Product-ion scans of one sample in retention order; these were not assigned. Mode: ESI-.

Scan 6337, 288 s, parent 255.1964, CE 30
255.1624 6
255.2329 999
255.2869 5
255.3039 7

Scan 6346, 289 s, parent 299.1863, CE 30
51.9440 271
55.0820 259
59.0139 737
87.0088 486
217.0035 916
299.1888 999

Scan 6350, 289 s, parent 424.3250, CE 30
61.9881 730
123.8594 373
159.0850 999
260.7272 382
424.3227 450

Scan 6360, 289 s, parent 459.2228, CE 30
59.0140 999
98.9814 261
100.9327 298
440.7352 325
459.2276 573

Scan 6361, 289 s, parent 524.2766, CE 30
57.0193 279
61.9883 999
242.9300 356
346.1776 546
500.7425 286
524.2787 661

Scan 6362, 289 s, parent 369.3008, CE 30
59.0139 999
97.0663 420
124.1465 423
316.7262 377
369.3041 864

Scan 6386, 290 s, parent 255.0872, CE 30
255.1626 7
255.2331 999
255.3038 7

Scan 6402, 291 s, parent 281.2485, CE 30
237.1860 5
281.2486 999

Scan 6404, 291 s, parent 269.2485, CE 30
72.9931 55
269.2495 999

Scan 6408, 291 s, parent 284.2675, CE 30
59.0140 142
87.0086 96
119.8465 67
158.9153 67
256.1642 64
284.2675 999

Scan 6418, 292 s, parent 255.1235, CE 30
255.1632 6
255.2329 999
255.3034 7

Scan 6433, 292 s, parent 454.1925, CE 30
61.9884 999
333.8819 263

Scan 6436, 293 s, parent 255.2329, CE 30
255.1633 6
255.2329 999
255.2881 6
255.3032 7

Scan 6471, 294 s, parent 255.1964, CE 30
255.1631 6
255.2330 999
255.2870 5
255.3036 6

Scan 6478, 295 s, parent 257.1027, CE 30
87.0085 633
257.1022 999

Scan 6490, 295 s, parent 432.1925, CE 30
59.0140 418
61.9884 364
255.2347 940
309.2875 187
400.1239 999
401.1225 429
432.1930 500

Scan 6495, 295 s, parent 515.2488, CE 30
59.0139 999
61.9883 730
87.0088 346
225.0088 785
255.2336 734
266.7362 354
293.0703 771
509.8501 370

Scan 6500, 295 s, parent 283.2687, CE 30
57.0348 785
59.0139 999
83.0499 602
99.0452 720

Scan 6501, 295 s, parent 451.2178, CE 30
61.9885 994
97.0660 999
168.7973 748

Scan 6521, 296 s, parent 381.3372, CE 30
146.9586 143
217.0034 340
381.3414 999

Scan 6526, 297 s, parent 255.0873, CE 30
255.2330 999

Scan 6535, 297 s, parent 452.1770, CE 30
58.7790 260
61.9883 999
238.9717 267
285.2302 233

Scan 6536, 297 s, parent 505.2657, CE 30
59.0138 999
61.9883 903
83.0502 570
96.9413 535
149.0378 525
160.8571 525
423.3871 603

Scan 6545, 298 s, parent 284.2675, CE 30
95.5982 63
105.2359 59
120.7728 55
121.0290 76
130.5896 54
176.2502 58
192.9318 52
210.4406 59
284.2661 999

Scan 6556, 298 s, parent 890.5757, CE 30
209.1188 283
224.0704 191
281.2479 999
291.1963 278
309.2062 173

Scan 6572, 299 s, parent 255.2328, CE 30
255.1615 8
255.2029 31
255.2329 999
255.3036 7

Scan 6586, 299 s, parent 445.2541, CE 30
59.0137 661
141.0170 248
206.1148 116
281.2486 999
363.2512 534

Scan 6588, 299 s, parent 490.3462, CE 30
58.0806 217
59.0138 999
61.9886 262
178.1010 198

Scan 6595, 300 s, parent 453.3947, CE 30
59.0139 150
61.9883 239
118.0599 103
435.3823 160
453.3982 999

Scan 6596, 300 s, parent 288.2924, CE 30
59.0138 999
67.9721 22
185.9633 31
203.9732 79
213.2641 21
227.9733 115
228.9782 39
288.2921 230

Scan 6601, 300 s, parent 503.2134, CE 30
59.0140 847
100.9337 508
311.6892 438
503.2122 999

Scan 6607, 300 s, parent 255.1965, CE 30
255.1618 6
255.2020 34
255.2330 999
255.3038 7

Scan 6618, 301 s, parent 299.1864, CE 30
59.0139 672
87.0089 469
143.0726 280
217.0042 999
299.1884 769

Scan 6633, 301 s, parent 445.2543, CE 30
59.0140 999
61.9885 316
101.8615 251
130.1159 257
300.6986 260
322.1054 282
322.8763 270
439.0284 288

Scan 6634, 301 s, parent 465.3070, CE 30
59.0139 999
61.9883 370
220.1841 219
405.2862 621

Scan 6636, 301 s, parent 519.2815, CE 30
56.9401 377
57.0346 414
59.0139 999
61.9880 385
97.0653 460
113.0610 373
260.9201 350
358.7444 380
509.5325 392

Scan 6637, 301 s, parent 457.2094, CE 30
59.0139 999
113.0598 275
141.1706 245
225.0122 294
246.9745 247
281.2492 534

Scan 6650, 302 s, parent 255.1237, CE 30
255.1616 7
255.2015 36
255.2328 999

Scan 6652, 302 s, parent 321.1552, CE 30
59.0139 999
98.2553 289
136.5470 286
166.6772 295
181.8445 311
211.5049 301
295.3449 323

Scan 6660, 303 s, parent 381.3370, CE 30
217.0026 324
247.7400 133
381.3409 999

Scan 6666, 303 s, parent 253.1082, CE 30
81.8719 212
110.9074 212
135.9537 213
171.1029 305
209.1553 999
220.2472 214

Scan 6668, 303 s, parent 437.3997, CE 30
59.0144 654
61.9884 999
176.9194 589
337.9085 591

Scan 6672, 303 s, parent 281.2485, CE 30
281.1685 6
281.2486 999
281.3304 7

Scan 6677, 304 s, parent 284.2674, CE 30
52.9574 58
59.0141 53
87.0080 64
121.0293 109
284.2675 999

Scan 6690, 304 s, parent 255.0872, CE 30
255.1615 8
255.2013 35
255.2328 999

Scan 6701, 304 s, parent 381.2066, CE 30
51.0013 79
145.0622 83
169.9698 79
185.8617 76
195.1700 82
217.0029 221
270.1596 84
381.2070 999

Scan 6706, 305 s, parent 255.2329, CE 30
255.1615 8
255.2008 39
255.2328 999
255.2870 5
255.3034 7

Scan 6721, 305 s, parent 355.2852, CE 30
59.0138 999
61.3594 562
93.6174 636
152.0088 635
174.7476 628
355.2825 867

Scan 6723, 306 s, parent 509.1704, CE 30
85.9414 35
93.0543 34
196.0388 156
226.9177 36
311.2955 999
312.3001 429
425.0775 61
493.1399 198
509.1670 43

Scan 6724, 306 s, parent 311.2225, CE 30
267.1956 370
311.2229 999

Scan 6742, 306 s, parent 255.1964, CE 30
255.1612 8
255.2003 41
255.2327 999

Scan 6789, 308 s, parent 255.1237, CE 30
87.0085 999

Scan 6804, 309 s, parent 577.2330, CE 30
113.0608 299
493.1385 926
561.2020 999
577.2377 443

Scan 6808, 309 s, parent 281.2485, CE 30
281.1834 7
281.2487 999
281.3306 7

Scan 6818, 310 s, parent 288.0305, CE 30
54.0406 28
59.0138 999
60.0173 26
101.8494 34
129.9668 28
185.9625 52
203.9736 99
227.9724 172
228.9790 59

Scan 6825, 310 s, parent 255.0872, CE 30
255.1612 8
255.2003 41
255.2328 999

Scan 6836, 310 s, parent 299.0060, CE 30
59.0137 920
87.0091 741
113.0605 392
162.0733 314
217.0040 999
233.1088 324

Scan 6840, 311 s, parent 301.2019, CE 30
59.0138 999
301.2035 229

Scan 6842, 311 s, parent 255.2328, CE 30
255.1227 5
255.1614 7
255.2002 44
255.2328 999
255.2867 6
255.3034 7

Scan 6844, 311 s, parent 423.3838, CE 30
57.0833 44
227.0156 47
297.6759 48
374.3069 50
423.3842 999

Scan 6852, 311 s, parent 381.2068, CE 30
217.0041 299
381.2063 999

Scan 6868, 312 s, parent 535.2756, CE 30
57.0346 964
59.0137 916
61.9884 975
75.8819 752
97.0659 999
119.9583 781
333.8600 851
448.8040 838

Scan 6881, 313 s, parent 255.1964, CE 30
173.0454 134
255.2001 999

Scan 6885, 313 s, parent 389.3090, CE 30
59.0138 999
60.8159 57
64.3370 56
75.3822 52
87.0087 62
94.4364 68
109.1953 67
307.2663 132

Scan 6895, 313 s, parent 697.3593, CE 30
136.3539 31
159.0846 999
332.7046 32

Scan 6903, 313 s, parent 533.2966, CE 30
59.0140 999
71.8734 585
73.3032 585
99.0451 876
465.3462 598

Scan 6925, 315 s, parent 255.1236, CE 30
173.0456 999

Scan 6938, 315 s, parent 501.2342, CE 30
59.0140 472
151.9071 150
179.1077 184
501.2342 999

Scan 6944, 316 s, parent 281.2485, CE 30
281.1414 5
281.1829 9
281.2486 999
281.3305 7

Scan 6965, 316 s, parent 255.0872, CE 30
255.1629 7
255.1994 49
255.2327 999

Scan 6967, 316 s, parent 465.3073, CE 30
57.0344 295
59.0139 999
61.9883 350
86.8668 270
99.0456 258
142.0381 305
166.8742 273
404.2264 256

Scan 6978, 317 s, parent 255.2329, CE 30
173.0455 5
255.2328 999

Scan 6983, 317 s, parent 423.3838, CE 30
61.9881 92
64.1949 72
139.6287 67
423.3857 999

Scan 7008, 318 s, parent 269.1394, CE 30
143.0710 999

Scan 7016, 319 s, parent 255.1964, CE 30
255.1239 5
255.1630 8
255.1991 58
255.2327 999

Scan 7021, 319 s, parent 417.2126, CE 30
59.0138 999

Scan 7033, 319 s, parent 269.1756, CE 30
269.1721 13
269.2166 41
269.2484 999

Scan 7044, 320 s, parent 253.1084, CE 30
82.9052 139
209.1549 999
218.2562 141

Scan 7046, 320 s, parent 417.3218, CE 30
59.0139 999

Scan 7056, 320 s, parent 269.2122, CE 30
59.0132 131
269.2149 999

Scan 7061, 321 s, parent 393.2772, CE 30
61.7110 957
62.5555 999
65.4902 865
68.5466 891

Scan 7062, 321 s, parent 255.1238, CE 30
255.1622 8
255.1989 55
255.2326 999

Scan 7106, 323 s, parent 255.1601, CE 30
255.1228 7
255.1619 8
255.1982 60
255.2327 999
255.2589 19

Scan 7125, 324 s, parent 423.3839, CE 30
58.4854 134
100.1616 145
115.1862 152
183.3200 130
197.7817 133
311.8995 160
423.3887 999

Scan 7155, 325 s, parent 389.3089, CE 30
54.8942 56
59.0138 999
87.0089 82
241.1794 65

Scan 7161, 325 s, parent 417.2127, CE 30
59.0138 999

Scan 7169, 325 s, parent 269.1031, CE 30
97.0653 779
225.2201 999

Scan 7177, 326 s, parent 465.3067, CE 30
58.0294 252
59.0139 999
61.9885 483
128.1529 253
171.0531 296
405.2933 262

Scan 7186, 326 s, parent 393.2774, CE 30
64.1091 776
108.3678 724
195.1659 895
214.0473 869
352.8164 999

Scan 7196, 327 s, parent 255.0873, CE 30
173.0450 999

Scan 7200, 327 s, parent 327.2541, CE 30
59.0138 448
79.0851 323
159.1157 359
291.0252 292
327.2563 999

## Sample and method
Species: Caenorhabditis elegans
Instrument: Thermo Orbitrap ID-X Tribrid
Study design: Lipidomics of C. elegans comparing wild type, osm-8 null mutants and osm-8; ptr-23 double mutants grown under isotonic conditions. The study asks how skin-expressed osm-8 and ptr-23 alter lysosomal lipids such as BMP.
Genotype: osm-8(dr170) mutant
Material: whole worms (day 1 adults)
Time: day 1 adult
Medium: NGM plates with OP50, 51 mM NaCl
Method: negative mode lipidomics, C18
Title: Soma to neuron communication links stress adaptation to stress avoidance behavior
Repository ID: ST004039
